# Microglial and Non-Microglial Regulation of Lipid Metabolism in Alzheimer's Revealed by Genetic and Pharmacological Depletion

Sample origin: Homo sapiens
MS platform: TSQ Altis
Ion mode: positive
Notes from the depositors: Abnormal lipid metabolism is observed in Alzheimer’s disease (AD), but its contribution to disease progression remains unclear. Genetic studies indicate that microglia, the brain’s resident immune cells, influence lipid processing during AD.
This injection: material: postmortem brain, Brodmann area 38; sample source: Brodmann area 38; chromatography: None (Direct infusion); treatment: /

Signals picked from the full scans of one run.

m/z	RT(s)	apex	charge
591.8	3	3.8e5	-
724.8	3	7.3e4	-
562.6	4	1.5e5	-
719.0	4	9.9e4	-
503.6	4	9.5e4	-
666.7	6	1.4e5	-
636.8	6	1.3e5	-
524.1	6	1.1e5	-
780.7	6	7.9e4	-
666.0	7	8.3e4	-
801.8	7	4.8e4	-
589.7	7	3.2e5	-
643.0	7	1.1e5	-
769.8	7	4.0e4	-
644.5	8	9.5e4	-
670.0	9	1.6e5	-
563.9	9	1.5e5	-
508.6	9	1.2e5	-
687.9	9	8.7e4	-
538.8	9	8.2e4	-
845.7	10	6.4e4	-
585.3	10	1.3e6	-
515.6	10	7.3e4	-
493.5	10	7.2e4	-
802.8	10	6.1e4	-
550.0	11	1.5e5	-
520.6	11	8.2e4	-
725.1	11	7.3e4	-
500.4	12	9.8e4	-
739.9	13	9.5e4	-
507.6	13	7.0e4	-
565.6	13	5.3e4	-
822.1	13	3.5e4	-
715.9	13	1.1e5	-
713.7	13	6.5e4	-
594.2	15	9.0e4	-
